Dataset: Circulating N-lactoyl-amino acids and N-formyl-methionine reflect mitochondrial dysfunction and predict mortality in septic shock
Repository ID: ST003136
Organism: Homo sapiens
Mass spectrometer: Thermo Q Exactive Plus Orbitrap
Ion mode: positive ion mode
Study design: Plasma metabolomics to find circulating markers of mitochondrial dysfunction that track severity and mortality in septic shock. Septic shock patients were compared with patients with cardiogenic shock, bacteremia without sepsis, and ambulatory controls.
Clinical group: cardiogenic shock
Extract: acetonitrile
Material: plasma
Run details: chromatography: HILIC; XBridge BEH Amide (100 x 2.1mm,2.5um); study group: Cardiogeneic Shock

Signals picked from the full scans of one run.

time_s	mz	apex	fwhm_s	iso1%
86	90.091	7.6e5	7	-
86	86.096	2.2e5	5	-
86	104.071	1.2e5	7	-
87	279.232	9.9e5	3	-
87	337.227	8.0e5	5	-
87	83.086	5.8e5	5	-
87	271.227	4.8e5	3	-
87	295.227	4.6e5	5	-
88	366.249	1.1e6	5	-
88	321.191	1.0e6	5	-
88	172.133	9.2e5	7	-
88	142.123	8.5e5	5	-
88	581.239	8.2e5	5	46
88	283.108	5.3e5	5	-
88	130.086	5.2e5	5	-
88	816.590	5.2e5	5	-
88	146.060	3.5e5	12	-
88	118.065	3.5e5	5	-
88	88.287	2.9e5	8	-
88	128.107	2.8e5	6	-
88	98.983	2.3e5	7	-
88	155.143	1.9e5	6	-
88	227.164	1.7e5	5	-
88	213.146	1.5e5	5	-
88	140.107	9.4e4	6	-
89	830.568	1.1e6	5	47
89	848.652	6.5e5	7	74
89	478.280	6.4e5	6	19
89	764.558	6.1e5	6	33
89	325.248	5.0e5	5	-
89	363.216	4.6e5	6	-
89	840.622	4.4e5	6	59
89	846.637	4.0e5	6	-
89	874.666	3.7e5	9	65
89	357.167	3.7e5	6	-
89	92.843	3.3e5	5	-
89	872.651	3.2e5	6	-
89	862.631	2.6e5	5	-
89	251.185	2.3e5	5	-
89	778.572	2.1e5	7	-
